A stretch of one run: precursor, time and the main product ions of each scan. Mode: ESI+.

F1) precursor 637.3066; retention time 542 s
<peaks>
147.117   1
165.031   3
239.047   1
241.063   1
295.109   1
297.125   2
337.024   7
353.188   17
393.087   18
469.117   5
525.179   39
525.255   2
581.241   100
</peaks>

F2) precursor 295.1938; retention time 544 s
<peaks>
123.064   8
134.047   5
137.130   15
151.193   11
165.142   9
206.916   5
209.167   9
211.174   9
225.280   10
230.846   5
235.242   32
241.089   5
245.207   19
252.299   29
253.215   6
254.193   5
259.243   16
263.289   98
277.249   100
278.216   22
</peaks>

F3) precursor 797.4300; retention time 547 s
<peaks>
219.062   15
361.284   11
485.212   12
511.243   11
519.141   15
541.150   33
555.297   11
579.305   16
669.322   14
677.333   86
699.392   13
712.545   52
715.454   66
721.498   12
737.474   85
739.228   83
751.977   14
761.313   100
762.326   13
765.499   13
779.394   71
780.525   26
</peaks>

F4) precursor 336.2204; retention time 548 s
<peaks>
99.041   16
109.101   24
120.974   20
151.014   29
163.015   100
175.015   31
186.059   27
196.063   20
286.725   23
295.193   77
301.290   37
304.806   23
319.301   89
</peaks>

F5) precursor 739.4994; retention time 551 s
<peaks>
170.027   2
219.137   30
220.137   2
303.085   17
371.114   2
485.008   2
521.275   100
522.278   19
532.277   3
599.149   3
602.293   6
637.358   4
638.312   2
655.223   21
656.226   3
676.258   2
679.317   4
681.095   3
683.372   3
703.437   5
721.492   9
722.485   4
</peaks>

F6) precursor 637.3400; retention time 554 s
<peaks>
165.031   14
229.099   3
239.083   2
241.063   8
297.125   11
337.024   1
353.188   100
393.086   3
469.156   2
525.150   3
525.221   25
581.282   98
637.342   99
</peaks>

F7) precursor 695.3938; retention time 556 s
<peaks>
297.130   1
353.188   15
525.217   5
581.280   32
637.341   100
695.395   12
</peaks>

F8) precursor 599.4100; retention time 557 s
<peaks>
109.012   2
164.114   3
190.096   2
219.174   97
220.178   100
221.181   40
243.072   2
269.723   2
279.221   2
340.045   2
408.898   2
447.826   2
543.188   3
543.399   2
</peaks>

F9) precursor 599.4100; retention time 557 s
<peaks>
203.089   2
204.208   2
219.152   94
220.133   100
221.142   36
525.355   5
526.247   7
580.650   6
581.511   16
582.311   33
</peaks>

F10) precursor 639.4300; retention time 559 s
<peaks>
165.031   14
166.034   4
167.035   1
229.098   2
230.102   1
241.062   5
242.066   4
243.068   2
297.126   6
298.129   7
299.132   4
353.188   33
354.191   60
355.194   46
393.084   2
394.091   2
525.225   1
526.224   11
527.161   5
527.230   21
582.286   23
583.290   100
</peaks>

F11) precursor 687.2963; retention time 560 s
<peaks>
147.117   2
189.164   1
198.992   22
239.047   3
245.094   2
275.024   2
331.086   27
387.149   70
519.110   16
575.172   83
631.235   100
687.297   22
</peaks>

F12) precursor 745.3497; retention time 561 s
<peaks>
358.314   8
399.950   17
461.437   9
503.157   17
569.271   8
602.362   33
616.924   9
629.165   10
631.287   10
647.023   10
659.937   57
669.304   11
682.979   8
685.302   26
687.314   26
689.333   27
701.490   9
702.466   42
710.616   7
713.305   41
727.533   60
728.613   100
</peaks>

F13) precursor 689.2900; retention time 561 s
<peaks>
147.117   2
198.992   7
200.989   16
239.047   3
245.094   2
277.021   2
331.086   5
332.090   5
333.083   20
387.149   11
388.152   15
389.146   57
519.110   2
520.113   3
521.108   14
575.173   5
576.176   21
577.171   76
631.233   3
632.238   26
633.234   100
689.296   24
</peaks>

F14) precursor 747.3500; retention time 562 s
<peaks>
226.828   10
547.324   21
562.322   17
613.037   13
618.410   27
624.999   21
657.587   21
661.614   13
669.487   11
675.349   11
680.675   11
687.236   83
688.421   86
689.497   48
690.384   12
703.587   38
709.511   11
727.898   16
729.630   72
730.343   100
731.627   14
739.157   20
</peaks>

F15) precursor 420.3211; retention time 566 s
<peaks>
95.085   8
137.948   4
151.017   4
181.026   100
182.028   11
199.182   4
</peaks>

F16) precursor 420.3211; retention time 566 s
<peaks>
123.048   6
151.071   6
152.171   3
181.006   100
181.953   6
182.811   2
209.205   2
239.259   32
240.256   4
279.233   2
319.391   2
360.042   2
361.322   3
363.357   4
365.815   3
374.436   4
377.307   3
378.265   2
401.387   6
402.399   8
403.365   2
403.975   2
</peaks>

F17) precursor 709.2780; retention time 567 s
<peaks>
463.164   1
651.321   21
659.287   1
678.350   1
679.355   1
709.279   100
</peaks>

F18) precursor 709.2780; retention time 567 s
<peaks>
651.347   19
652.483   1
659.316   2
678.355   3
679.376   2
709.287   100
</peaks>

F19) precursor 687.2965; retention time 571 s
<peaks>
147.117   2
189.031   1
189.164   1
198.992   22
239.047   2
245.094   2
275.024   2
331.086   27
387.149   69
519.110   15
575.172   81
631.234   100
687.297   23
</peaks>

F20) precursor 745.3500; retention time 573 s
<peaks>
107.967   5
133.086   22
177.115   10
182.940   4
219.192   5
246.213   5
324.710   4
357.146   6
659.289   16
660.290   100
677.290   8
745.347   18
</peaks>

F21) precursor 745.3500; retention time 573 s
<peaks>
415.123   13
489.065   9
490.201   5
647.290   4
659.475   14
660.319   100
661.169   13
663.387   4
671.532   8
677.215   15
685.203   18
686.282   5
687.217   11
688.204   6
701.133   6
707.064   5
709.401   9
710.347   4
719.350   4
727.472   92
728.550   46
745.340   45
</peaks>

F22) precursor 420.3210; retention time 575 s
<peaks>
149.090   51
166.104   43
192.978   30
210.162   34
224.979   40
239.200   60
270.323   72
278.264   39
321.373   38
339.201   48
347.389   34
349.233   43
361.201   32
362.290   38
363.042   64
369.387   100
374.237   82
384.188   53
385.184   29
402.227   52
403.262   99
411.883   35
</peaks>

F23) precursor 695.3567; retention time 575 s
<peaks>
184.080   27
365.109   15
424.258   10
457.315   10
549.534   8
595.169   12
605.619   10
610.353   27
615.347   8
621.411   28
635.337   17
636.340   24
637.429   100
638.154   18
639.406   30
652.761   10
657.423   14
663.577   11
667.731   8
677.462   35
679.765   9
686.485   9
</peaks>

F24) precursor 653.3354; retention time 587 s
<peaks>
117.010   1
147.117   3
181.026   23
189.164   1
245.094   1
267.151   4
311.141   1
313.121   1
329.097   2
353.188   2
367.204   1
369.182   100
391.107   2
409.063   3
447.169   32
541.159   9
597.217   16
621.310   7
</peaks>

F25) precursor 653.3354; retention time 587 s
<peaks>
369.140   100
369.742   3
391.036   1
447.122   27
541.098   2
597.186   35
621.273   3
</peaks>

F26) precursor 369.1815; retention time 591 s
<peaks>
147.061   2
180.990   100
228.198   1
229.242   1
239.208   1
295.236   1
309.141   20
310.275   3
313.142   4
327.062   2
333.221   1
350.334   8
351.255   7
</peaks>

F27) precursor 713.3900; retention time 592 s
<peaks>
369.146   8
370.145   12
371.219   5
447.091   1
448.167   2
449.152   2
598.230   1
599.295   2
653.226   9
654.339   78
655.300   100
</peaks>

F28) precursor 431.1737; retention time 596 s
<peaks>
129.018   3
147.045   1
159.086   2
161.047   88
179.076   19
215.110   3
225.014   45
242.996   5
255.047   6
271.194   3
279.162   5
281.116   2
297.252   1
300.996   2
311.156   7
319.036   39
335.150   19
357.114   4
367.189   1
375.084   100
375.780   3
413.181   4
</peaks>

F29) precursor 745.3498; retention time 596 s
<peaks>
133.086   9
158.114   2
172.006   2
184.074   2
198.992   3
331.086   6
374.231   2
387.149   29
388.149   7
389.146   4
461.806   3
519.113   4
575.172   33
576.174   10
577.169   11
598.917   2
631.234   100
632.239   53
633.233   35
687.298   66
688.301   40
689.297   28
</peaks>

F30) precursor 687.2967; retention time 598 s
<peaks>
147.117   2
189.164   1
198.992   19
239.047   2
245.094   2
275.024   2
331.086   24
387.149   66
519.110   15
575.173   78
631.235   100
687.298   24
</peaks>

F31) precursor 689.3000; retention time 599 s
<peaks>
147.117   2
198.992   6
199.996   1
200.989   16
239.047   2
245.094   2
277.020   1
331.086   5
332.090   4
333.083   20
387.149   9
388.152   14
389.146   57
520.113   3
521.108   13
575.174   4
576.176   16
577.171   73
631.231   2
632.238   21
633.234   100
689.297   23
</peaks>

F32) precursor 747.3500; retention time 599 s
<peaks>
687.359   18
688.346   47
689.309   100
690.979   1
729.716   1
739.111   3
</peaks>

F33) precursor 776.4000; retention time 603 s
<peaks>
369.280   2
535.315   3
673.229   3
687.352   10
688.335   22
689.232   100
690.448   5
694.510   2
710.352   1
715.703   2
716.502   7
718.196   1
720.433   3
724.799   2
730.714   2
738.563   1
740.475   1
759.457   3
</peaks>

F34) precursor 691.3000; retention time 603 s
<peaks>
147.117   3
200.989   30
201.993   6
239.047   3
240.051   2
333.083   21
334.086   19
335.089   6
388.152   3
389.146   45
390.149   62
391.152   27
521.108   7
522.111   15
523.113   8
577.171   22
578.173   83
579.176   58
633.232   13
634.236   100
635.239   94
691.302   27
</peaks>

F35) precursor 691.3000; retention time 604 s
<peaks>
389.132   2
390.109   2
577.178   2
578.154   5
579.141   2
633.593   26
634.312   100
635.137   49
</peaks>

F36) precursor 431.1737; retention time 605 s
<peaks>
128.991   3
146.975   1
159.118   2
161.017   90
179.002   20
215.133   3
224.949   47
242.973   7
255.136   4
271.249   3
279.107   6
281.215   2
297.292   1
301.049   2
311.155   9
319.033   37
335.113   26
357.102   3
367.121   2
375.044   100
376.058   1
413.234   5
</peaks>

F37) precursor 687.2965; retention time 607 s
<peaks>
147.117   2
189.164   1
198.992   19
239.047   3
245.094   2
275.023   1
331.086   24
387.149   68
519.110   14
575.172   80
631.235   100
687.298   24
</peaks>

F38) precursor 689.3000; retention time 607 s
<peaks>
147.117   2
198.992   7
199.995   2
200.989   16
239.047   3
245.093   2
277.021   2
331.086   5
332.090   5
333.083   20
387.149   10
388.152   16
389.146   59
520.112   3
521.108   13
575.172   5
576.175   19
577.171   75
631.234   4
632.238   24
633.233   100
689.296   24
</peaks>

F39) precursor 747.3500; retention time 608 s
<peaks>
399.326   1
506.419   2
625.673   1
631.222   2
687.272   11
688.403   31
689.334   100
690.306   2
727.445   1
729.767   2
730.691   1
739.198   1
</peaks>

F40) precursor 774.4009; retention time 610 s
<peaks>
305.058   2
418.806   3
519.342   2
563.925   1
577.500   3
636.483   4
637.912   2
673.324   1
687.291   100
688.190   1
689.247   13
697.501   5
701.377   2
714.306   5
716.380   5
732.170   3
736.261   2
738.442   4
739.588   2
742.205   1
756.354   2
757.517   5
</peaks>

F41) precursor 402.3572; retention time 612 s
<peaks>
98.126   1
156.136   9
174.158   70
269.223   100
269.884   2
370.319   2
384.330   12
</peaks>

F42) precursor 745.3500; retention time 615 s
<peaks>
357.263   3
425.287   2
534.209   2
625.381   3
660.157   19
661.080   4
663.077   5
664.321   3
682.199   2
684.630   7
685.357   14
686.458   8
687.363   100
688.367   4
689.397   7
701.271   2
703.606   3
707.249   3
709.341   9
713.543   5
727.428   34
728.439   21
</peaks>

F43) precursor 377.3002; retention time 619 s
<peaks>
71.061   3
85.103   100
86.091   23
87.123   13
92.067   49
101.066   8
102.110   16
113.120   3
116.119   6
131.999   76
135.023   21
153.045   2
195.200   4
209.237   3
211.173   4
235.252   2
243.309   2
245.224   4
261.071   4
341.350   2
359.367   10
360.336   21
</peaks>

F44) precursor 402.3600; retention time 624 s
<peaks>
103.075   1
156.117   7
174.139   87
269.231   100
383.739   2
384.403   11
</peaks>

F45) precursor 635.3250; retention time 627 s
<peaks>
215.132   2
219.085   5
241.159   10
271.134   6
335.174   2
467.110   4
523.130   28
575.273   1
577.158   1
578.593   4
579.208   100
617.206   2
618.346   5
</peaks>

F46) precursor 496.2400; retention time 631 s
<peaks>
256.015   21
257.018   13
258.012   100
496.243   50
</peaks>

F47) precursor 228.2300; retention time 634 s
<peaks>
86.107   2
97.113   5
115.102   2
127.088   4
130.096   1
142.071   5
147.139   2
148.952   5
158.172   4
158.929   1
164.956   4
167.196   1
168.216   6
169.166   3
170.128   6
175.142   46
175.861   2
186.096   6
187.038   8
210.211   43
211.221   100
222.176   4
</peaks>

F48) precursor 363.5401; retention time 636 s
<peaks>
90.126   78
104.140   37
119.852   27
123.109   29
152.071   100
153.075   41
204.939   35
213.251   30
272.730   32
288.274   31
303.328   37
325.872   27
</peaks>

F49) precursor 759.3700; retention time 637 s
<peaks>
117.003   5
120.965   7
170.056   14
219.174   100
220.177   26
323.130   7
387.156   6
407.256   6
505.232   9
506.248   7
523.142   6
537.003   5
540.300   7
541.299   20
579.206   37
589.185   7
610.091   6
635.266   31
645.250   56
673.290   6
684.795   6
701.312   85
</peaks>

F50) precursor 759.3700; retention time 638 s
<peaks>
219.158   10
220.270   3
374.233   2
388.283   2
505.274   6
506.333   2
540.384   3
541.387   3
635.283   3
665.528   2
673.516   2
674.220   3
675.011   2
683.493   2
691.351   8
699.299   6
701.350   100
702.396   4
703.394   8
740.469   2
741.586   8
742.515   2
</peaks>

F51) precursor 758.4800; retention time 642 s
<peaks>
219.118   41
281.118   16
374.200   26
503.127   12
505.286   100
540.287   11
642.132   7
673.188   11
674.079   11
690.189   13
698.251   28
699.684   8
700.553   16
701.380   33
702.381   47
717.365   7
723.606   7
725.307   14
726.338   31
727.498   8
740.018   28
741.359   36
</peaks>

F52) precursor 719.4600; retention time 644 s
<peaks>
135.080   9
136.083   4
149.096   4
150.100   2
163.148   3
164.152   1
184.073   1
191.143   60
192.146   42
193.149   10
254.249   2
255.251   1
551.175   13
607.237   100
663.299   20
</peaks>

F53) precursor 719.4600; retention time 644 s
<peaks>
191.126   4
192.160   3
411.186   1
412.249   1
533.257   3
534.209   3
589.247   1
590.284   2
607.246   3
644.559   1
645.430   6
646.370   23
663.295   36
701.469   13
702.429   100
703.033   2
</peaks>

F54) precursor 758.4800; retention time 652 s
<peaks>
219.238   26
374.191   13
429.274   20
430.474   22
503.238   17
505.323   100
539.269   28
540.402   15
655.470   14
673.196   21
674.239   27
694.584   12
698.234   18
699.367   15
700.426   33
701.442   20
702.336   14
720.303   19
722.325   22
723.271   12
740.622   20
741.605   29
</peaks>

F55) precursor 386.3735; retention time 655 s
<peaks>
120.096   7
121.115   10
239.304   7
241.166   9
250.101   11
256.181   12
271.730   10
279.185   8
296.129   8
302.053   7
311.342   8
327.271   15
328.978   19
331.047   74
334.782   7
340.419   9
341.335   12
350.330   30
354.178   10
357.024   8
368.238   100
369.218   68
</peaks>

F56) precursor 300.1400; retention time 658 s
<peaks>
109.139   9
122.033   9
155.186   5
167.977   21
172.971   11
177.189   10
184.844   5
186.037   6
190.191   13
208.139   6
215.777   6
240.098   25
241.187   8
245.074   6
255.245   46
256.029   6
257.293   14
258.120   14
259.186   8
268.283   17
282.266   31
283.302   100
</peaks>

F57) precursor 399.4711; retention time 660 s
<peaks>
104.127   4
115.121   7
128.144   2
129.065   2
146.070   26
147.034   8
172.116   12
199.098   9
255.279   4
269.238   10
285.316   2
296.366   3
299.125   53
311.353   2
339.802   2
340.939   2
342.691   2
343.297   6
358.437   100
376.421   7
381.442   14
382.396   11
</peaks>

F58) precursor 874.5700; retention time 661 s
<peaks>
416.317   12
436.395   11
533.603   11
554.593   23
555.364   17
706.459   13
735.487   18
741.341   11
756.453   11
758.106   13
759.056   19
760.417   17
790.024   11
800.957   14
814.243   22
815.157   28
816.000   86
816.846   100
838.524   33
855.710   18
856.674   55
857.712   54
</peaks>

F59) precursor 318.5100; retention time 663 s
<peaks>
144.105   100
160.189   62
168.982   82
174.156   62
180.231   76
</peaks>

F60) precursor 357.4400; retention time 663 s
<peaks>
356.352   1
356.432   12
357.146   6
357.308   1
357.330   1
357.349   1
357.369   1
357.439   100
357.655   1
</peaks>

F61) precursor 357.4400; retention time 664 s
<peaks>
265.214   26
283.260   13
286.948   8
297.269   12
301.236   7
310.327   72
311.309   100
339.244   49
</peaks>

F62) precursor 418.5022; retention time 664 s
<peaks>
98.975   11
120.081   2
180.102   4
269.247   2
357.423   1
358.445   100
376.455   19
377.459   8
</peaks>

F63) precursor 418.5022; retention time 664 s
<peaks>
180.140   10
269.256   3
344.320   2
359.436   100
360.415   5
362.154   2
376.391   38
377.367   18
386.268   7
400.472   9
401.384   3
</peaks>

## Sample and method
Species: Homo sapiens
Mass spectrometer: LTQ Velos ETD
Study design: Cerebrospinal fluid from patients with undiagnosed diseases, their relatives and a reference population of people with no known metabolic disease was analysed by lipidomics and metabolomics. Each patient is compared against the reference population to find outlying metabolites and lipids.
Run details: method: LC-MS/MS lipidomics, positive mode; material: cerebrospinal fluid; clinical group: reference population, no known metabolic disease
Title: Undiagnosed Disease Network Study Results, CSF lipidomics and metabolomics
